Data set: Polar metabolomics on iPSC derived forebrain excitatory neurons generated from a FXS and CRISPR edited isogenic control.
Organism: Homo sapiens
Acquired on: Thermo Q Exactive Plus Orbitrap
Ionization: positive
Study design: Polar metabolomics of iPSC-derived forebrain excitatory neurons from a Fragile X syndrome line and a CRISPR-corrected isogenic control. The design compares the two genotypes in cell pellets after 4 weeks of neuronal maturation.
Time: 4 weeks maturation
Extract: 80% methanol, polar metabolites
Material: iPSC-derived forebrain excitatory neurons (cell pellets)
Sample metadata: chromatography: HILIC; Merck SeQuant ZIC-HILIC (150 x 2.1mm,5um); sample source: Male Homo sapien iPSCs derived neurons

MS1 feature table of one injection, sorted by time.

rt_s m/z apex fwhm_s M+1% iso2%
124 151.112 2.1e5 18 - -
124 285.169 1.9e5 16 - -
124 161.132 1.8e5 17 - -
124 556.339 1.8e5 9 - -
124 341.195 1.8e5 9 - -
124 221.154 1.7e5 17 - -
124 650.438 1.7e5 6 - -
124 281.175 1.6e5 18 - -
124 446.275 1.6e5 9 - -
124 255.195 1.6e5 7 - -
124 416.264 1.4e5 7 - -
124 195.102 1.4e5 27 - -
124 165.127 1.4e5 19 - -
124 175.112 1.3e5 9 - -
124 183.138 1.2e5 10 - -
124 420.259 1.2e5 9 - -
125 121.101 4.6e5 26 - -
125 123.117 4.4e5 14 - -
125 701.558 4.3e5 14 42 -
125 137.096 4.3e5 21 - -
125 195.138 4.3e5 18 - -
125 177.091 4.0e5 9 - -
125 209.060 4.0e5 11 - -
125 327.159 3.8e5 14 - -
125 107.086 3.7e5 10 - -
125 167.107 3.1e5 16 - -
125 376.233 2.8e5 10 - -
125 193.122 2.7e5 20 - -
125 258.170 2.5e5 7 - -
125 269.174 2.5e5 17 - -
125 360.238 2.3e5 13 - -
125 181.122 2.3e5 23 - -
125 193.159 2.2e5 16 - -
125 380.228 2.1e5 11 - -
125 253.143 2.0e5 21 - -
125 135.117 2.0e5 10 - -
125 83.050 1.9e5 9 - -
125 244.154 1.8e5 10 - -
125 149.132 1.8e5 13 - -
125 157.086 1.7e5 20 - -
125 311.221 1.6e5 10 - -
125 85.065 1.5e5 21 - -
125 143.107 1.2e5 11 - -
125 127.039 1.2e5 7 - -
126 675.543 4.4e5 9 31 -
126 207.101 3.9e5 9 - -
126 320.207 3.8e5 14 - -
126 504.309 3.7e5 11 - -
126 99.081 3.4e5 20 - -
126 344.186 3.4e5 13 - -
126 176.995 3.3e5 10 - -
126 419.170 2.9e5 9 - -
126 117.535 2.8e5 10 - -
126 241.143 2.4e5 17 - -
126 127.075 2.1e5 20 - -
126 171.101 2.1e5 20 - -
126 81.070 2.0e5 26 - -
126 237.148 1.8e5 20 - -
126 211.169 1.5e5 7 - -
126 389.305 1.5e5 9 - -
128 689.559 3.7e5 11 - -
128 97.029 3.6e5 7 - -
128 141.091 3.1e5 23 - -
128 140.011 2.8e5 11 - -
128 239.128 2.5e5 13 - -
128 288.180 2.3e5 11 - -
128 131.070 2.1e5 21 - -
128 219.101 1.6e5 16 - -
128 257.057 1.6e5 10 - -
128 137.059 1.4e5 16 - -
128 268.176 1.4e5 7 - -
128 748.616 1.2e5 17 - -
128 84.733 9.9e4 17 - -
129 254.196 4.4e5 7 - -
129 480.308 4.3e5 11 - -
129 71.051 4.2e5 9 - -
129 720.589 3.5e5 21 - -
129 211.133 3.2e5 17 - -
129 262.165 2.3e5 14 - -
129 188.128 2.1e5 11 - -
129 235.154 2.1e5 9 - -
129 265.180 2.0e5 16 - -
129 71.048 2.0e5 10 - -
129 78.175 1.8e5 16 - -
129 135.080 1.7e5 26 - -
129 119.035 1.6e5 7 - -
129 257.138 1.6e5 16 - -
129 421.204 1.4e5 10 - -
129 197.154 1.3e5 17 - -
129 348.201 1.2e5 10 - -
131 813.683 3.1e5 20 - -
131 139.112 3.0e5 23 - -
131 144.102 2.7e5 17 - -
131 209.117 2.0e5 23 - -
131 169.122 1.7e5 20 - -
131 518.493 1.6e5 19 - -
131 534.524 1.6e5 23 - -
131 493.128 1.6e5 9 - -
132 161.128 4.1e5 13 - -
132 251.128 2.7e5 21 - -
132 267.159 2.3e5 17 - -
132 207.138 2.1e5 14 - -
132 546.355 1.8e5 11 - -
132 506.493 1.3e5 21 - -
132 546.524 1.3e5 24 - -
133 101.060 3.6e5 10 - -
133 218.154 3.5e5 10 - -
133 139.075 3.2e5 21 - -
133 408.187 3.1e5 9 - -
133 100.076 2.5e5 17 - -
133 452.277 2.2e5 9 - -
133 91.029 2.1e5 207 - -
133 179.143 2.1e5 20 - -
133 716.435 2.0e5 11 - -
133 125.060 2.0e5 23 - -
133 672.409 1.8e5 16 125 -
133 81.730 1.7e5 20 - -
133 243.159 1.6e5 10 - -
133 260.149 1.6e5 10 - -
133 630.618 1.5e5 26 - -
133 225.112 1.4e5 22 - -
133 652.411 1.3e5 9 - -
133 213.112 1.3e5 22 - -
133 314.217 1.3e5 7 - -
133 181.086 1.1e5 20 - -
135 261.110 4.7e5 16 - -
135 155.107 3.3e5 9 - -
135 109.065 3.1e5 21 - -
135 352.233 2.8e5 7 - -
135 694.421 2.2e5 9 64 -
135 223.133 2.2e5 20 - -
135 292.175 2.1e5 6 - -
135 290.158 2.1e5 7 - -
135 814.687 1.9e5 7 - -
135 197.117 1.9e5 21 - -
135 229.143 1.8e5 13 - -
135 205.122 1.5e5 13 - -
135 278.159 1.4e5 10 - -
135 650.897 1.4e5 10 - -
135 747.608 1.2e5 13 - -
135 135.117 9.9e4 14 - -
136 564.359 3.2e5 10 - -
136 234.149 2.4e5 9 - -
136 608.385 2.3e5 11 - -
136 628.382 1.9e5 14 46 -
136 738.447 1.9e5 4 - -
136 518.320 1.4e5 17 - -
136 584.356 1.2e5 11 - -
136 834.599 1.1e5 11 - -
138 159.117 3.5e5 13 - -
138 183.102 3.0e5 22 - -
138 204.138 2.7e5 10 - -
138 220.133 2.3e5 16 - -
138 371.327 2.1e5 11 - -
138 324.201 1.6e5 7 - -
138 192.102 1.5e5 14 - -
138 360.201 1.2e5 9 - -
139 230.248 4.7e5 10 - -
139 502.498 2.3e5 11 - -
139 291.120 2.1e5 6 - -
139 650.395 1.9e5 10 - -
139 606.369 1.8e5 11 - -
139 716.936 1.5e5 6 - -
139 274.274 1.1e5 9 - -
139 150.091 8.8e4 61 - -
141 198.185 2.9e5 7 - -
141 468.308 2.5e5 11 - -
141 163.148 9.8e4 7 - -
141 185.117 9.6e4 13 - -
141 282.279 8.0e4 14 - -
142 174.113 4.4e5 10 - -
142 180.175 2.9e5 7 - -
142 301.285 2.8e5 10 - -
142 121.086 1.6e5 12 - -
142 190.032 1.5e5 7 - -
142 208.170 1.5e5 7 - -
142 202.217 9.9e4 6 - -
142 156.138 9.2e4 14 - -
144 216.196 4.1e5 10 - -
144 182.058 3.9e5 7 - -
144 206.058 2.2e5 7 - -
144 240.232 1.9e5 13 - -
144 342.336 1.2e5 29 - -
144 212.128 1.0e5 52 - -
144 562.343 8.2e4 10 - -
144 259.154 6.2e4 6 - -
145 434.181 1.9e5 9 - -
145 371.227 1.7e5 9 - -
145 604.603 6.3e4 7 - -
146 182.139 3.4e5 7 - -
146 327.201 3.2e5 9 - -
146 186.112 3.0e5 53 - -
146 221.170 2.4e5 9 - -
146 266.161 2.3e5 7 - -
146 172.133 1.6e5 24 - -
146 263.081 1.3e5 9 - -
146 257.149 9.8e4 19 - -
146 168.102 8.5e4 20 - -
146 254.138 8.4e4 13 - -
146 611.189 8.1e4 6 - -
146 185.201 7.6e4 27 - -
148 354.202 3.2e5 7 - -
148 219.057 2.3e5 7 - -
148 230.175 1.2e5 10 - -
148 151.075 1.1e5 12 - -
148 234.134 8.8e4 6 - -
148 163.039 8.3e4 7 - -
148 787.667 5.8e4 10 - -
149 558.248 3.3e5 6 - -
149 158.118 2.6e5 10 - -
149 215.978 1.7e5 10 - -
149 137.046 1.6e5 6 - -
149 201.112 1.6e5 10 - -
149 305.157 1.4e5 10 - -
149 199.097 9.8e4 49 - -
149 216.159 9.0e4 7 - -
149 111.044 8.7e4 17 - -
149 240.123 7.5e4 9 - -
149 137.060 7.5e4 7 - -
149 258.133 6.7e4 7 - -
151 198.149 2.9e5 9 - -
151 657.234 2.7e5 9 - -
151 256.175 2.6e5 6 - -
151 285.133 2.4e5 9 - -
151 220.097 2.2e5 12 - -
151 274.092 2.1e5 10 - -
151 261.131 1.8e5 10 - -
151 526.221 1.7e5 6 - -
151 218.139 1.5e5 6 - -
151 402.233 1.3e5 6 - -
151 129.055 1.2e5 16 - -
151 228.123 1.2e5 19 - -
151 140.107 1.1e5 14 - -
151 366.139 1.1e5 7 - -
151 196.097 1.0e5 9 - -
151 203.091 1.0e5 7 - -
151 246.123 8.1e4 10 - -
151 258.170 7.6e4 9 - -
151 631.621 6.8e4 10 - -
152 488.154 3.1e5 9 - -
152 307.115 2.9e5 16 - -
152 165.076 2.8e5 7 - -
152 330.191 2.3e5 14 - -
152 222.116 1.4e5 75 - -
152 292.102 9.9e4 9 - -
152 204.088 6.6e4 149 - -
152 544.232 5.7e4 7 - -
154 326.378 1.1e5 13 - -
154 323.110 9.8e4 23 - -
154 301.128 8.0e4 13 - -
154 184.133 7.0e4 58 - -
154 230.139 6.9e4 32 - -
154 212.087 6.5e4 67 - -
154 223.118 5.0e4 22 - -
155 210.112 8.8e4 42 - -
155 206.154 7.1e4 46 - -
155 358.207 5.9e4 9 - -
155 164.107 4.9e4 20 - -
156 222.112 1.2e5 19 - -
156 328.284 8.3e4 14 - -
158 217.104 3.0e5 16 - -
158 192.138 2.4e5 43 - -
158 155.118 1.4e5 13 - -
158 365.207 1.2e5 104 - -
158 96.081 1.1e5 16 - -
158 104.104 1.0e5 32 - -
158 530.529 6.7e4 17 - -
158 663.453 5.8e4 16 - -
158 228.159 5.7e4 17 - -
158 356.279 4.4e4 22 - -
159 360.362 2.1e5 23 - -
159 200.145 7.4e4 14 - -
159 212.103 7.3e4 23 - -
159 282.279 4.8e4 17 - -
159 87.094 3.8e4 22 - -
161 227.175 9.1e4 19 - -
161 114.088 8.2e4 9 - -
161 269.211 5.7e4 38 - -
161 178.086 4.3e4 35 - -
162 222.052 3.4e5 13 - -
162 160.076 8.4e4 22 - -
162 267.145 7.5e4 22 - -
162 117.074 7.0e4 91 - -
162 290.138 4.3e4 12 - -
162 158.986 4.3e4 23 - -
164 226.084 9.4e4 9 - -
164 340.151 4.5e4 16 - -
164 172.169 4.4e4 16 - -
165 71.074 1.9e5 84 - -
165 298.274 5.9e4 81 - -
165 400.128 5.6e4 39 - -
167 194.129 4.8e4 9 - -
167 361.365 4.7e4 19 - -
167 209.128 4.6e4 16 - -
167 259.190 4.5e4 10 - -
167 797.588 4.2e4 14 - -
168 122.081 5.4e4 25 - -
168 201.160 4.6e4 97 - -
168 153.066 4.1e4 10 - -
169 106.065 1.3e5 101 - -
169 138.091 1.2e5 35 - -
169 200.201 8.4e4 17 - -
169 444.065 8.1e4 48 - -
169 132.121 6.7e4 145 - -
169 133.076 6.5e4 25 - -
169 402.357 4.8e4 19 - -
171 130.123 3.8e5 80 - -
171 143.082 2.3e5 19 - -
171 127.123 2.2e5 114 - -
171 242.284 1.9e5 26 - -
171 104.111 1.1e5 41 - -
171 423.087 7.0e4 48 - -
171 216.066 6.5e4 33 - -
171 340.284 5.6e4 48 - -
171 728.519 4.6e4 20 - -
171 314.180 4.6e4 25 - -
171 264.196 4.6e4 10 - -
171 142.159 4.5e4 17 - -
171 270.242 4.4e4 10 - -
171 297.242 4.2e4 49 - -
171 227.103 3.8e4 12 - -
171 84.056 3.6e4 6 - -
172 228.085 5.1e4 9 - -
172 534.524 4.7e4 12 - -
172 416.373 4.6e4 13 - -
175 360.128 9.2e4 25 - -
175 170.165 8.9e4 32 - -
175 137.059 5.2e4 30 - -
175 185.081 4.0e4 25 - -
175 224.164 3.9e4 16 - -
177 168.123 1.1e5 20 - -
177 173.078 1.1e5 17 - -
177 280.121 6.6e4 68 - -
177 208.181 4.7e4 91 - -
177 205.108 4.3e4 10 - -
178 206.139 2.4e5 20 - -
178 149.071 4.7e4 17 - -
178 133.079 4.0e4 9 - -
180 422.083 3.3e5 48 - -
180 225.111 1.2e5 20 - -
180 178.130 8.3e4 13 - -
180 295.227 4.6e4 56 - -
180 874.783 4.1e4 12 - -
180 197.129 4.1e4 23 - -
180 176.107 3.5e4 7 - -
181 119.086 1.2e5 22 - -
181 296.043 9.5e4 19 - -
181 208.097 8.5e4 39 - -
181 118.069 7.6e4 17 - -
181 193.002 4.0e4 9 - -
181 843.159 3.9e4 20 - -
183 298.097 1.1e5 19 - -
183 221.017 8.0e4 22 - -
183 195.005 6.1e4 19 - -
183 116.053 6.0e4 17 - -
183 283.165 5.2e4 23 - -
183 74.080 3.8e4 19 - -
184 126.078 8.2e4 17 - -
184 170.065 5.9e4 38 - -
184 232.040 4.9e4 23 - -
184 296.258 4.7e4 71 - -
184 262.144 3.6e4 17 - -
185 284.331 9.5e4 30 - -
185 134.064 5.1e4 13 - -
185 261.110 5.1e4 27 - -
185 241.184 4.3e4 12 - -
185 195.113 3.7e4 20 - -
185 149.060 3.4e4 12 - -
187 185.128 5.5e4 16 - -
187 200.165 5.1e4 6 - -
187 182.190 4.5e4 55 - -
187 149.096 3.6e4 9 - -
188 172.112 5.3e4 28 - -
188 120.056 5.3e4 22 - -
188 312.253 5.1e4 22 - -
188 133.079 4.8e4 25 - -
190 171.185 1.3e5 33 - -
190 163.075 3.8e4 64 - -
191 633.171 6.1e4 45 - -
193 96.056 4.0e4 10 - -
194 186.222 8.9e4 23 - -
194 165.139 5.3e4 35 - -
194 105.113 4.6e4 81 - -
194 208.170 4.0e4 16 - -
194 181.097 3.9e4 20 - -
196 206.025 2.3e5 41 - -
196 190.051 2.2e5 132 - -
196 196.119 6.1e4 19 - -
197 355.063 3.4e5 13 17 -
197 119.086 1.1e5 149 - -
197 284.197 7.0e4 133 - -
197 124.052 5.3e4 12 - -
197 220.097 4.7e4 10 - -
197 102.055 3.9e4 17 - -
197 314.180 3.8e4 14 - -
197 163.087 3.4e4 10 - -
198 250.107 3.1e5 25 15 -
198 178.116 1.2e5 32 - -
198 353.207 6.6e4 55 - -
200 172.097 1.5e5 42 - -
